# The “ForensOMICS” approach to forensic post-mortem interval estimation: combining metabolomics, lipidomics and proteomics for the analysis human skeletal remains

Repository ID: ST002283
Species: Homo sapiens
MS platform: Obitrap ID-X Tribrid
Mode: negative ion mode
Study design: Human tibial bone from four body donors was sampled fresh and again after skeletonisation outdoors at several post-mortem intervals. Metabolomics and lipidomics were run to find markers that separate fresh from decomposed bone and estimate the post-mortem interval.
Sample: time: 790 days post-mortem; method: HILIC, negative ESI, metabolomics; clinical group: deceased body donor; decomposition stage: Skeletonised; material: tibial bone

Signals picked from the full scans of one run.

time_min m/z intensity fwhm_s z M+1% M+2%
1.97 743.511 2.6e4 4 - - -
1.97 746.400 2.5e4 4 - - -
1.97 665.391 2.4e4 4 - - -
1.98 545.336 1.2e5 5 1 50 -
1.98 475.173 1.0e5 4 1 25 -
1.98 671.472 1.0e5 7 1 55 -
1.98 639.194 7.6e4 6 - - -
1.98 373.201 5.4e4 10 - - -
1.98 723.155 5.1e4 8 - - -
1.98 497.026 4.7e4 8 - - -
1.98 591.464 4.6e4 5 - - -
1.98 423.159 4.6e4 6 - - -
1.98 543.160 4.5e4 6 - - -
1.98 570.338 4.5e4 12 - - -
1.98 827.465 4.3e4 8 - - -
1.98 625.446 3.7e4 4 - - -
1.98 785.558 3.6e4 8 - - -
1.98 524.249 3.3e4 5 - - -
1.98 813.385 2.9e4 7 - - -
1.98 588.184 2.8e4 5 - - -
1.98 638.334 2.6e4 4 - - -
1.98 362.141 2.6e4 4 - - -
1.98 421.028 2.5e4 6 - - -
1.98 713.386 2.5e4 3 - - -
1.98 455.336 2.5e4 9 - - -
1.98 772.374 2.3e4 6 - - -
1.98 716.438 2.3e4 8 - - -
1.98 405.087 2.3e4 6 - - -
1.99 365.216 1.2e5 6 1 30 -
1.99 613.502 5.1e4 6 - - -
1.99 571.351 4.6e4 4 - - -
1.99 492.285 3.1e4 4 - - -
1.99 415.268 2.8e4 8 - - -
1.99 701.164 2.3e4 5 - - -
2.00 572.430 1.1e5 5 1 50 -
2.00 456.341 3.6e4 7 - - -
2.00 557.263 3.5e4 5 - - -
2.00 459.147 3.2e4 5 - - -
2.00 381.203 3.1e4 7 - - -
2.00 811.525 2.8e4 4 - - -
2.01 439.283 8.8e4 12 1 35 -
2.01 587.180 8.7e4 8 - - -
2.01 776.463 5.9e4 6 - - -
2.01 596.378 5.0e4 12 - - -
2.01 729.433 4.9e4 6 - - -
2.01 655.168 4.7e4 7 - - -
2.01 701.555 4.1e4 12 - - -
2.01 572.210 3.9e4 14 - - -
2.01 786.561 3.0e4 4 - - -
2.01 603.154 2.9e4 6 - - -
2.02 556.435 1.1e5 5 1 42 -
2.02 585.096 6.0e4 5 1 46 36
2.02 625.467 5.8e4 10 1 45 77
2.02 364.157 5.4e4 6 - - -
2.02 870.610 4.7e4 13 - - -
2.02 521.081 4.7e4 9 - - -
2.02 625.519 3.8e4 7 - - -
2.02 576.323 3.2e4 5 - - -
2.02 525.150 3.2e4 8 - - -
2.02 606.360 3.2e4 3 - - -
2.02 746.453 2.8e4 3 - - -
2.02 446.347 2.4e4 4 - - -
2.03 417.208 6.7e4 6 - - -
2.03 465.054 5.2e4 4 - - -
2.03 397.330 5.0e4 9 - - -
2.03 739.448 4.8e4 5 - - -
2.03 387.217 4.4e4 6 - - -
2.03 703.425 4.4e4 3 - - -
2.03 452.209 4.3e4 11 - - -
2.03 525.377 4.1e4 4 - - -
2.03 798.449 3.6e4 5 - - -
2.03 623.449 3.2e4 10 - - -
2.03 779.409 3.1e4 10 - - -
2.03 652.506 3.1e4 5 - - -
2.03 727.392 2.5e4 6 - - -
2.03 688.480 2.2e4 5 - - -
2.04 781.456 1.2e5 6 1 54 -
2.04 497.202 1.2e5 12 - - -
2.04 571.286 5.9e4 6 1 44 -
2.04 617.475 5.2e4 3 - - -
2.04 487.305 4.6e4 10 - - -
2.04 632.000 4.4e4 5 - - -
2.04 735.448 4.0e4 7 - - -
2.04 479.206 3.7e4 5 - - -
2.04 633.340 3.6e4 12 - - -
2.04 475.154 2.9e4 6 - - -
2.04 569.477 2.8e4 4 - - -
2.04 509.099 2.8e4 4 - - -
2.04 520.196 2.7e4 6 - - -
2.04 585.366 2.7e4 4 - - -
2.04 645.507 2.5e4 8 - - -
2.04 983.692 2.4e4 4 - - -
2.05 469.352 8.9e4 6 - - -
2.05 598.445 5.9e4 4 1 63 -
2.05 463.288 4.8e4 11 - - -
2.05 841.440 4.3e4 6 1 57 -
2.05 893.453 4.2e4 13 - - -
2.05 813.591 3.9e4 6 - - -
2.05 626.386 3.9e4 4 - - -
2.05 658.531 3.7e4 9 - - -
2.05 400.172 3.5e4 5 - - -
2.05 909.426 2.9e4 12 - - -
2.05 778.432 2.6e4 7 - - -
2.05 593.406 2.6e4 3 - - -
2.06 365.144 9.4e4 5 - - -
2.06 596.999 9.3e4 5 - - -
2.06 619.404 6.2e4 5 - - -
2.06 483.271 5.8e4 6 1 37 -
2.06 687.476 5.3e4 9 - - -
2.06 493.191 4.7e4 12 - - -
2.06 603.500 4.6e4 9 - - -
2.06 446.162 4.3e4 6 - - -
2.06 615.351 4.2e4 6 - - -
2.06 354.217 4.0e4 7 - - -
2.06 849.482 3.9e4 6 - - -
2.06 592.402 3.9e4 6 - - -
2.06 395.315 3.5e4 11 - - -
2.06 643.531 3.4e4 7 - - -
2.06 445.083 3.1e4 4 - - -
2.06 431.278 3.0e4 5 - - -
2.06 370.159 2.8e4 9 - - -
2.06 941.736 2.6e4 8 - - -
2.06 371.195 2.6e4 5 - - -
2.06 688.387 2.6e4 10 - - -
2.07 869.269 7.2e4 6 - - -
2.07 469.282 6.7e4 3 - - -
2.07 818.492 6.6e4 6 - - -
2.07 743.602 6.0e4 16 1 49 -
2.07 641.475 5.7e4 9 - - -
2.07 610.391 5.6e4 3 - - -
2.07 826.470 4.8e4 10 - - -
2.07 774.459 4.7e4 12 - - -
2.07 805.554 4.6e4 5 1 74 -
2.07 780.522 4.3e4 5 - - -
2.07 593.475 4.2e4 10 - - -
2.07 541.268 4.2e4 3 - - -
2.07 524.998 4.0e4 4 - - -
2.07 373.190 3.8e4 8 - - -
2.07 1095.701 3.7e4 8 - - -
2.07 437.238 3.6e4 11 - - -
2.07 606.417 3.6e4 5 - - -
2.07 771.530 3.1e4 3 - - -
2.07 593.440 2.7e4 10 - - -
2.07 887.436 2.7e4 12 - - -
2.07 510.983 2.7e4 12 - - -
2.07 497.288 2.5e4 9 - - -
2.08 828.521 8.5e4 5 1 41 -
2.08 785.443 7.5e4 7 - - -
2.08 657.528 6.8e4 11 - - -
2.08 555.357 6.6e4 4 - - -
2.08 959.725 6.0e4 6 1 77 -
2.08 427.200 4.3e4 12 - - -
2.08 647.523 4.0e4 9 - - -
2.08 1063.701 4.0e4 7 - - -
2.08 748.621 3.9e4 12 - - -
2.08 798.571 3.7e4 9 - - -
2.08 871.612 3.4e4 12 - - -
2.08 499.232 3.3e4 3 - - -
2.08 1147.713 3.2e4 7 - - -
2.08 729.564 3.0e4 5 - - -
2.09 385.309 1.1e5 6 1 33 -
2.09 590.423 1.0e5 5 1 43 -
2.09 557.372 1.0e5 3 1 59 -
2.09 417.299 9.3e4 5 1 32 -
2.09 425.203 8.0e4 11 - - -
2.09 445.294 7.7e4 6 1 34 -
2.09 582.450 7.6e4 5 1 40 -
2.09 751.462 7.1e4 7 1 41 -
2.09 912.657 6.6e4 13 - - -
2.09 576.406 6.5e4 3 - - -
2.09 1066.993 6.4e4 6 - - -
2.09 362.253 6.0e4 6 - - -
2.09 588.407 5.6e4 5 - - -
2.09 539.361 5.2e4 3 - - -
2.09 481.223 4.8e4 10 - - -
2.09 579.008 4.8e4 6 - - -
2.09 419.217 4.6e4 5 - - -
2.09 674.581 4.6e4 12 - - -
2.09 397.167 4.4e4 7 - - -
2.09 368.278 4.3e4 5 - - -
2.09 919.484 4.2e4 8 - - -
2.09 831.422 4.1e4 11 - - -
2.09 384.273 3.9e4 5 - - -
2.09 770.493 3.8e4 6 - - -
2.09 513.308 3.6e4 3 - - -
2.09 563.319 3.3e4 5 - - -
2.09 375.189 3.2e4 5 - - -
2.09 823.594 2.6e4 12 - - -
2.09 603.008 2.5e4 5 - - -
2.09 603.693 2.4e4 3 - - -
2.09 377.235 2.4e4 15 - - -
2.09 914.659 2.3e4 12 - - -
2.09 717.492 2.3e4 3 - - -
2.10 683.475 1.1e5 8 1 36 -
2.10 679.464 8.6e4 6 1 40 53
2.10 1105.757 7.9e4 5 1 63 -
2.10 795.534 6.6e4 8 - - -
2.10 1079.726 6.5e4 6 1 81 -
2.10 651.504 6.5e4 9 - - -
2.10 642.004 6.4e4 5 - - -
